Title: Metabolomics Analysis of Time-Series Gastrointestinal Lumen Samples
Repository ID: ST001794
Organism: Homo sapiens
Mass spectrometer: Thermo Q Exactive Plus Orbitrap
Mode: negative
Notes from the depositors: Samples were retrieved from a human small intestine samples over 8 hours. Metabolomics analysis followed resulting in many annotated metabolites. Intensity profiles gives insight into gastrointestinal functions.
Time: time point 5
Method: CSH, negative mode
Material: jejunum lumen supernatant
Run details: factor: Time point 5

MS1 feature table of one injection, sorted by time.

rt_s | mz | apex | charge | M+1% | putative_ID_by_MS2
8 | 212.1321 | 1.1e6 | - | - |
10 | 154.9455 | 2.1e6 | - | - |
10 | 212.1278 | 1.1e6 | - | - |
10 | 212.0148 | 1.0e6 | 1 | 11 |
14 | 154.9456 | 2.0e6 | - | - |
14 | 212.0175 | 1.2e6 | - | - |
17 | 154.9456 | 2.0e6 | - | - |
17 | 212.0148 | 1.1e6 | - | - |
19 | 141.0151 | 3.8e6 | - | - |
21 | 258.9905 | 1.8e6 | - | - | C9H7O7S-
21 | 330.0450 | 2.0e6 | - | - |
21 | 182.0303 | 1.3e6 | - | - |
22 | 353.0860 | 9.9e6 | 1 | 18 |
22 | 179.0332 | 4.1e6 | - | - |
22 | 191.0544 | 2.5e6 | - | - |
22 | 197.0298 | 1.8e6 | - | - |
22 | 167.0193 | 1.6e6 | - | - |
22 | 359.0754 | 1.6e6 | - | - |
22 | 153.0175 | 9.1e5 | - | - |
22 | 189.0024 | 5.3e6 | 1 | 8 |
22 | 379.0134 | 3.8e6 | - | - |
22 | 415.0321 | 3.6e6 | 1 | 21 |
22 | 161.0074 | 1.6e6 | - | - |
22 | 230.0113 | 1.2e6 | - | - |
23 | 511.2997 | 2.4e6 | 1 | 31 |
23 | 913.6123 | 5.7e6 | 1 | 50 |
23 | 638.3153 | 3.1e6 | 1 | 40 |
23 | 654.3102 | 2.5e6 | 1 | 57 |
23 | 212.0162 | 1.3e6 | - | - |
23 | 462.2836 | 1.1e6 | - | - |
24 | 464.2990 | 2.5e8 | 1 | 28 |
24 | 448.3045 | 2.2e8 | 1 | 30 |
24 | 498.2870 | 7.7e7 | 1 | 28 |
24 | 514.2816 | 2.7e7 | 1 | 29 |
24 | 446.2889 | 6.4e6 | 1 | 23 |
24 | 929.6073 | 6.2e6 | 1 | 57 |
24 | 116.0746 | 2.6e6 | - | - |
24 | 897.6173 | 2.5e6 | 1 | 57 |
24 | 352.0842 | 1.6e6 | - | - |
24 | 116.0772 | 1.4e6 | - | - |
24 | 212.1307 | 1.4e6 | - | - |
24 | 556.3286 | 1.3e6 | - | - |
24 | 688.2978 | 1.0e6 | - | - |
24 | 139.0052 | 9.4e5 | - | - |
24 | 628.3673 | 1.2e7 | 1 | 32 |
24 | 217.0468 | 9.3e6 | 1 | 8 |
24 | 630.3831 | 8.5e6 | 1 | 34 |
24 | 341.1070 | 4.8e6 | 1 | 8 |
24 | 806.4153 | 2.1e6 | - | - |
24 | 325.1826 | 1.9e6 | - | - |
24 | 644.3625 | 1.8e6 | 1 | 38 |
24 | 401.1281 | 1.7e6 | - | - |
24 | 311.1671 | 1.6e6 | - | - |
24 | 646.3776 | 1.5e6 | 1 | 36 |
24 | 626.3518 | 1.1e6 | - | - |
24 | 790.4200 | 1.1e6 | - | - |
24 | 227.0529 | 9.8e5 | - | - |
24 | 297.1512 | 9.2e5 | - | - |
24 | 181.0700 | 1.7e8 | 1 | 7 |
24 | 369.1188 | 3.0e7 | 1 | 13 |
24 | 179.0544 | 2.7e7 | 1 | 7 |
24 | 215.0311 | 1.6e7 | 1 | 8 |
24 | 371.1346 | 1.1e7 | 1 | 16 |
24 | 368.1226 | 8.0e6 | - | - |
24 | 161.0437 | 6.2e6 | 1 | 5 |
24 | 143.0331 | 4.9e6 | - | - |
24 | 391.2865 | 4.3e6 | 1 | 25 |
24 | 370.1381 | 3.5e6 | - | - |
24 | 623.1587 | 3.4e6 | 1 | 30 |
24 | 163.0594 | 2.5e6 | - | - |
24 | 119.0332 | 2.4e6 | - | - |
24 | 131.0331 | 2.4e6 | - | - |
24 | 177.0387 | 2.2e6 | - | - |
24 | 289.0703 | 1.8e6 | - | - |
24 | 149.0437 | 1.7e6 | - | - |
24 | 239.0758 | 1.1e6 | - | - |
24 | 359.1180 | 1.0e6 | - | - |
24 | 331.1017 | 9.5e5 | - | - |
24 | 686.3723 | 9.4e5 | - | - |
24 | 241.0914 | 9.2e5 | - | - |
24 | 125.0226 | 9.1e5 | - | - |
24 | 373.0310 | 9.0e5 | - | - |
25 | 367.1032 | 2.2e7 | 1 | 14 |
25 | 299.1021 | 1.8e7 | 1 | 20 | C16H15N2O4-
25 | 477.1014 | 1.0e7 | 1 | 23 | Isorhamnetin-3-O-glucoside, C22H22O12 [M-H]-
25 | 173.0074 | 9.5e6 | - | - |
25 | 305.0498 | 7.4e6 | - | - |
25 | 353.0708 | 6.8e6 | - | - |
25 | 366.1070 | 5.5e6 | - | - |
25 | 355.0864 | 5.0e6 | - | - |
25 | 335.0391 | 4.8e6 | - | - |
25 | 175.0231 | 4.4e6 | - | - |
25 | 129.0175 | 4.3e6 | - | - |
25 | 147.0281 | 3.7e6 | - | - |
25 | 237.0601 | 3.2e6 | - | - |
25 | 311.0757 | 3.0e6 | - | - |
25 | 309.0600 | 2.6e6 | - | - |
25 | 187.0958 | 2.3e6 | - | - |
25 | 337.0551 | 2.2e6 | - | - |
25 | 397.0756 | 1.8e6 | - | - |
25 | 130.0855 | 1.6e6 | - | - |
25 | 337.0927 | 1.4e6 | - | - |
25 | 289.0552 | 1.3e6 | - | - |
25 | 165.0396 | 1.2e6 | - | - |
25 | 261.0600 | 1.2e6 | - | - |
25 | 127.0383 | 1.1e6 | - | - |
25 | 335.0769 | 9.8e5 | - | - |
25 | 433.1118 | 8.9e5 | - | - |
25 | 145.0123 | 8.8e5 | - | - |
25 | 307.0447 | 8.8e5 | - | - |
25 | 150.0542 | 3.7e8 | 1 | 9 |
25 | 142.9968 | 7.2e6 | 1 | 6 |
25 | 164.0335 | 5.4e6 | - | - |
25 | 217.0015 | 4.3e6 | - | - |
25 | 191.0180 | 1.8e6 | - | - |
25 | 151.0515 | 1.7e6 | - | - |
25 | 233.0289 | 1.6e6 | - | - |
25 | 135.0281 | 1.6e6 | - | - |
25 | 164.0698 | 1.4e6 | - | - |
25 | 166.0491 | 1.2e6 | - | - |
25 | 208.9842 | 1.2e6 | - | - |
25 | 157.0852 | 8.8e5 | - | - |
26 | 171.1009 | 4.0e6 | 1 | 12 |
26 | 656.3260 | 1.9e6 | 1 | 44 |
26 | 242.1747 | 1.7e6 | - | - |
26 | 786.3676 | 9.8e5 | 1 | 60 |
26 | 640.3309 | 8.2e6 | 1 | 36 |
26 | 622.3204 | 3.2e6 | 1 | 44 |
26 | 241.0105 | 1.9e6 | - | - |
26 | 209.0622 | 1.7e6 | - | - |
26 | 205.0509 | 1.5e6 | - | - |
26 | 207.0666 | 1.3e6 | - | - |
26 | 464.2990 | 1.5e8 | 1 | 29 |
26 | 514.2816 | 1.1e7 | - | - |
26 | 494.3070 | 2.1e6 | 1 | 30 |
26 | 929.6067 | 1.9e6 | 1 | 62 |
26 | 546.3024 | 1.7e6 | - | - |
26 | 654.3470 | 1.2e6 | - | - |
27 | 913.6123 | 6.2e6 | 1 | 56 |
27 | 221.1167 | 3.7e6 | - | - |
27 | 498.2870 | 6.4e7 | 1 | 32 |
27 | 151.0575 | 3.1e7 | 1 | 4 |
27 | 484.2811 | 3.6e6 | 1 | 22 |
27 | 150.0200 | 3.0e6 | - | - |
27 | 150.0893 | 2.9e6 | - | - |
27 | 212.0173 | 1.4e6 | - | - |
28 | 448.3045 | 4.4e8 | 1 | 29 |
28 | 897.6175 | 2.6e7 | 1 | 52 |
28 | 530.3072 | 3.2e6 | 1 | 30 |
28 | 947.5991 | 2.3e6 | - | - |
28 | 511.2998 | 2.0e6 | 1 | 50 |
28 | 465.3194 | 1.7e6 | 1 | 28 |
28 | 919.5991 | 1.6e6 | 1 | 65 |
29 | 556.3286 | 6.0e6 | 1 | 30 |
29 | 506.3458 | 2.8e6 | - | - |
29 | 509.3092 | 1.4e6 | 1 | 32 |
29 | 141.0151 | 7.9e6 | 1 | 5 |
29 | 293.1743 | 1.2e6 | - | - |
30 | 226.9949 | 5.6e6 | 1 | 7 |
30 | 353.0861 | 1.2e6 | - | - |
31 | 515.3021 | 1.9e6 | 1 | 25 |
31 | 482.2922 | 6.4e6 | 1 | 30 |
31 | 432.3097 | 4.9e6 | 1 | 28 |
31 | 311.2212 | 9.0e5 | - | - |
32 | 212.1278 | 1.2e6 | - | - |
33 | 339.2635 | 1.3e7 | 1 | 20 |
34 | 535.3073 | 1.6e6 | 1 | 33 |
36 | 277.1795 | 6.9e6 | 1 | 19 |
36 | 265.1467 | 1.1e7 | 1 | 13 |
38 | 297.1514 | 1.4e7 | 1 | 17 | C16H25O3S-
38 | 212.0145 | 1.0e6 | - | - |
38 | 499.3077 | 1.3e6 | 1 | 31 |
39 | 154.9456 | 2.2e6 | - | - |
39 | 313.1795 | 1.4e6 | 1 | 18 |
41 | 395.2419 | 9.7e5 | - | - |
41 | 431.2185 | 9.3e5 | - | - |
42 | 150.0543 | 2.0e6 | - | - |
43 | 212.0825 | 2.6e6 | - | - |
43 | 311.1671 | 4.0e7 | 1 | 18 |
43 | 212.0180 | 1.3e6 | 1 | 12 |
43 | 212.1268 | 9.6e5 | - | - |
44 | 595.2864 | 3.3e6 | 1 | 30 | LPI 18:2, C27H49O12P [M-H]-
45 | 295.2263 | 1.7e6 | 1 | 20 |
45 | 325.1825 | 6.3e7 | 1 | 20 |
45 | 293.1778 | 1.3e7 | - | - |
45 | 293.2108 | 1.1e7 | 1 | 21 |
45 | 571.2863 | 4.9e6 | - | - | LPI 16:0, C25H49O12P [M-H]-
45 | 339.1981 | 2.4e6 | - | - |
45 | 576.3280 | 1.7e6 | - | - |
45 | 271.2266 | 1.4e6 | - | - |
45 | 297.2420 | 1.1e6 | - | - |
45 | 483.2706 | 1.1e6 | - | - |
45 | 269.2110 | 8.8e5 | - | - |
45 | 507.2720 | 8.7e5 | - | - |
47 | 154.9456 | 2.2e6 | - | - |
48 | 150.0543 | 1.5e6 | - | - |
53 | 141.0152 | 3.4e6 | - | - |
54 | 325.1827 | 4.2e6 | 1 | 21 |
54 | 208.9333 | 1.2e6 | - | - |
56 | 295.2264 | 1.1e6 | 1 | 17 |
57 | 212.0145 | 1.0e6 | - | - |
57 | 212.1277 | 1.0e6 | - | - |
58 | 212.0198 | 9.7e5 | - | - |
58 | 141.0152 | 3.5e6 | - | - |
58 | 150.0543 | 1.2e6 | - | - |
61 | 141.0152 | 3.4e6 | - | - |
61 | 552.3284 | 2.8e6 | 1 | 29 |
62 | 154.9456 | 2.5e6 | - | - |
62 | 339.1982 | 1.4e6 | - | - |
65 | 333.2268 | 9.4e5 | 1 | 22 |
66 | 141.0152 | 3.6e6 | - | - |
67 | 232.9232 | 1.2e6 | - | - |
68 | 212.1310 | 1.3e6 | 1 | 10 |
68 | 212.0144 | 1.1e6 | - | - |
69 | 367.2422 | 8.9e5 | - | - |
70 | 154.9456 | 2.5e6 | - | - |
71 | 578.3439 | 8.4e6 | 1 | 29 |
71 | 476.2760 | 5.8e6 | 1 | 28 | LPE 18:2, C23H44NO7P [M-H]-
71 | 172.9563 | 3.7e6 | - | - | C7H3Cl2O-
71 | 212.0176 | 1.3e6 | 1 | 10 |
72 | 212.0141 | 8.8e5 | - | - |
73 | 141.0152 | 3.7e6 | - | - |
74 | 150.0543 | 9.9e5 | - | - |
76 | 464.2760 | 5.3e6 | 1 | 25 |
80 | 141.0152 | 3.7e6 | - | - |
83 | 299.2002 | 1.4e7 | 1 | 22 |
83 | 395.1876 | 1.1e6 | 1 | 25 |
84 | 301.2158 | 2.7e7 | 1 | 23 |
85 | 480.3073 | 3.0e6 | 1 | 27 |
85 | 554.3437 | 1.1e8 | 1 | 29 |
85 | 540.3283 | 9.1e6 | 1 | 27 |
85 | 1049.6748 | 2.0e6 | 1 | 59 |
85 | 138.5858 | 1.2e6 | - | - |
85 | 537.3286 | 1.1e6 | 1 | 20 |
85 | 452.2761 | 1.6e7 | 1 | 22 | LPE 16:0, C21H44NO7P [M-H]-
85 | 212.0178 | 1.4e6 | - | - |
86 | 489.2754 | 1.9e6 | 1 | 38 |
86 | 580.3593 | 1.3e6 | 1 | 30 |
87 | 212.1307 | 1.5e6 | - | - |
87 | 772.5471 | 1.1e6 | 1 | 61 |
87 | 212.0143 | 1.1e6 | - | - |
87 | 609.4894 | 8.9e5 | 1 | 54 |
88 | 277.2159 | 4.6e8 | 1 | 20 |
88 | 555.4394 | 6.2e6 | 1 | 36 | C36H59O4-
88 | 578.4249 | 9.2e5 | - | - |
89 | 373.2034 | 6.1e6 | 1 | 24 |
89 | 377.1946 | 1.7e6 | 1 | 27 |
89 | 345.2027 | 1.3e6 | 1 | 26 | C19H30NaO4-
89 | 359.2188 | 6.0e6 | 1 | 21 |
89 | 577.4216 | 2.1e6 | - | - |
89 | 451.1805 | 1.1e6 | 1 | 25 |
90 | 227.2002 | 3.1e6 | 1 | 16 |
92 | 154.9457 | 2.4e6 | - | - |
92 | 208.9333 | 1.1e6 | - | - |
94 | 580.3596 | 1.6e7 | 1 | 32 | C28H55NO9P-
94 | 313.2159 | 8.9e6 | 1 | 23 |
94 | 566.3439 | 1.6e6 | 1 | 32 | LPC 18:1, C26H52NO7P [M+HCOO]-
95 | 478.2917 | 3.8e6 | 1 | 24 | LPE 18:1, C23H46NO7P [M-H]-
96 | 327.2314 | 3.9e7 | 1 | 25 |
96 | 212.0176 | 1.4e6 | 1 | 11 |
97 | 387.2290 | 1.6e7 | 1 | 22 |
97 | 411.2733 | 5.0e7 | 1 | 26 |
97 | 397.2575 | 8.5e6 | 1 | 25 |
100 | 313.2160 | 5.6e6 | 1 | 23 |
101 | 154.9457 | 2.3e6 | - | - |
101 | 253.2161 | 7.3e6 | 1 | 17 |
102 | 141.0152 | 3.9e6 | - | - |
102 | 208.9333 | 1.1e6 | - | - |
102 | 212.0144 | 9.7e5 | - | - |
105 | 212.1277 | 1.1e6 | 1 | 11 |
105 | 154.9457 | 2.5e6 | - | - |
105 | 301.2160 | 1.1e6 | 1 | 25 |
106 | 568.3596 | 6.9e6 | 1 | 28 |
108 | 399.2190 | 1.7e6 | 1 | 21 |
108 | 303.2315 | 1.4e8 | 1 | 22 |
108 | 403.2100 | 1.0e6 | 1 | 16 |
108 | 339.2080 | 9.6e5 | 1 | 27 |
108 | 385.2343 | 2.6e6 | 1 | 25 |
108 | 477.1961 | 1.3e6 | - | - |
112 | 212.0139 | 1.0e6 | - | - |
113 | 232.9233 | 1.1e6 | - | - |
113 | 141.0152 | 4.2e6 | - | - |
114 | 241.2159 | 1.7e6 | 1 | 17 |
114 | 453.1962 | 9.3e5 | - | - |
115 | 301.2159 | 2.0e6 | 1 | 27 |
115 | 376.2220 | 1.7e6 | - | - |
116 | 279.2315 | 6.0e8 | 1 | 19 |
116 | 212.0172 | 1.4e6 | - | - |
116 | 559.4707 | 1.2e7 | 1 | 41 | C36H63O4-
116 | 361.2345 | 1.0e7 | 1 | 18 |
116 | 375.2191 | 7.7e6 | - | - |
116 | 377.2147 | 7.0e6 | 1 | 24 |
116 | 581.4528 | 4.5e6 | 1 | 35 | C36H62NaO4-
116 | 347.2186 | 1.9e6 | 1 | 22 |
116 | 611.5053 | 1.4e6 | 1 | 52 |
116 | 337.1903 | 9.7e5 | - | - |
119 | 212.1293 | 1.3e6 | - | - |
119 | 212.1326 | 1.2e6 | - | - |
119 | 212.0197 | 1.1e6 | - | - |
121 | 329.2472 | 2.6e6 | 1 | 23 |
125 | 212.0146 | 9.9e5 | - | - |
125 | 413.2891 | 3.0e7 | 1 | 25 |
125 | 389.2448 | 1.2e7 | 1 | 24 |
125 | 399.2733 | 4.3e6 | 1 | 29 |
126 | 267.2318 | 1.1e6 | 1 | 19 |
127 | 141.0152 | 4.4e6 | - | - |
130 | 172.9564 | 4.0e6 | - | - | C7H3Cl2O-
130 | 154.9457 | 2.6e6 | - | - |
130 | 331.2659 | 9.1e5 | 1 | 21 |
131 | 582.3755 | 1.4e7 | 1 | 32 | LPC 18:0, C26H54NO7P [M+CH3COO]-
131 | 568.3598 | 1.4e6 | 1 | 31 |
132 | 413.2891 | 5.1e6 | 1 | 24 |
132 | 389.2448 | 1.8e6 | 1 | 22 |
133 | 212.0171 | 1.4e6 | 1 | 10 |
133 | 480.3075 | 4.3e6 | 1 | 27 |
134 | 305.2473 | 1.7e7 | 1 | 23 |
137 | 208.9334 | 1.2e6 | - | - |
140 | 212.0195 | 1.2e6 | - | - |
140 | 258.2505 | 2.8e7 | 1 | 17 |
141 | 212.0164 | 1.5e6 | - | - |
141 | 323.2188 | 9.2e5 | 1 | 19 |
141 | 255.2317 | 2.4e8 | 1 | 18 |
141 | 337.2347 | 4.9e6 | 1 | 20 |
141 | 351.2194 | 4.3e6 | 1 | 22 |
141 | 511.4709 | 2.3e6 | 1 | 27 | C32H63O4-
141 | 355.2108 | 1.3e6 | 1 | 19 |
141 | 533.4530 | 9.6e5 | 1 | 30 | C32H62NaO4-
142 | 305.2472 | 2.0e6 | 1 | 23 |
143 | 212.1300 | 1.4e6 | - | - |
145 | 141.0152 | 4.4e6 | - | - |
145 | 154.9457 | 2.4e6 | - | - |
149 | 154.9457 | 2.5e6 | - | - |
149 | 141.0153 | 4.3e6 | - | - |
151 | 212.1279 | 1.1e6 | - | - |
151 | 212.0202 | 1.0e6 | - | - |
153 | 212.1274 | 9.8e5 | - | - |
154 | 281.2473 | 2.6e8 | 1 | 20 |
154 | 377.2349 | 5.2e6 | 1 | 22 |
154 | 363.2503 | 5.2e6 | 1 | 20 |
154 | 563.5023 | 2.7e6 | 1 | 37 | C36H67O4-
154 | 212.0166 | 1.5e6 | - | - |
154 | 381.2260 | 1.4e6 | 1 | 24 |
154 | 585.4843 | 1.3e6 | 1 | 46 |
154 | 455.2120 | 1.1e6 | - | - |
155 | 349.2346 | 1.1e6 | 1 | 22 | C19H34NaO4-
156 | 212.1314 | 1.3e6 | - | - |
156 | 212.0144 | 1.1e6 | - | - |
158 | 141.0153 | 4.2e6 | - | - |
158 | 154.9457 | 2.3e6 | - | - |
159 | 655.4196 | 9.1e5 | 1 | 48 |
160 | 389.2894 | 1.0e6 | 1 | 24 |
162 | 269.2476 | 1.7e6 | 1 | 16 |
163 | 415.3050 | 9.8e6 | 1 | 24 |
163 | 391.2608 | 4.1e6 | 1 | 24 |
163 | 401.2892 | 1.4e6 | 1 | 24 |
163 | 141.0153 | 4.1e6 | - | - |
163 | 303.2317 | 1.0e6 | 1 | 23 |
165 | 212.1321 | 1.2e6 | - | - |
165 | 212.0195 | 1.1e6 | - | - |
167 | 212.0140 | 1.1e6 | - | - |
168 | 465.3024 | 9.4e6 | 1 | 31 |
168 | 307.2630 | 1.3e6 | 1 | 23 |
169 | 591.3883 | 1.5e6 | 1 | 39 |
170 | 212.0166 | 1.3e6 | - | - |
170 | 415.3050 | 2.8e6 | 1 | 24 |
171 | 269.2476 | 8.0e6 | 1 | 19 |
171 | 212.0200 | 1.0e6 | - | - |
172 | 212.1299 | 1.4e6 | 1 | 11 |
174 | 141.0153 | 4.8e6 | - | - |
175 | 212.1332 | 1.0e6 | - | - |
175 | 232.9234 | 1.3e6 | - | - |
176 | 212.0145 | 1.1e6 | - | - |
177 | 154.9457 | 2.2e6 | - | - |
177 | 403.3048 | 2.3e6 | 1 | 25 |
177 | 212.1274 | 1.1e6 | - | - |
178 | 141.0153 | 4.2e6 | - | - |
181 | 141.0153 | 4.6e6 | - | - |
181 | 212.0202 | 9.9e5 | - | - |
183 | 379.2605 | 2.0e7 | 1 | 22 |
183 | 269.2475 | 3.0e6 | 1 | 20 |
183 | 377.2713 | 2.2e6 | - | - |
183 | 403.3046 | 2.1e8 | 1 | 25 |
183 | 389.2893 | 2.7e7 | 1 | 23 |
183 | 386.2894 | 9.5e5 | - | - |
184 | 212.0167 | 1.5e6 | - | - |
184 | 212.1268 | 8.8e5 | - | - |
184 | 214.0801 | 9.1e5 | - | - |
186 | 212.1333 | 1.0e6 | - | - |
186 | 208.9334 | 1.1e6 | - | - |
189 | 441.2481 | 1.1e6 | 1 | 32 |
190 | 708.5190 | 1.1e6 | 1 | 44 |
191 | 141.0153 | 5.6e6 | - | - |
192 | 391.2871 | 1.1e7 | 1 | 24 |
192 | 501.3221 | 1.4e6 | 1 | 27 |
192 | 212.1332 | 1.2e6 | - | - |
192 | 457.3153 | 2.4e7 | 1 | 28 |
192 | 433.2706 | 8.5e6 | 1 | 24 |
192 | 367.2425 | 6.2e6 | 1 | 24 |
192 | 615.5368 | 3.0e6 | 1 | 40 |
192 | 681.5652 | 1.2e6 | 1 | 38 |
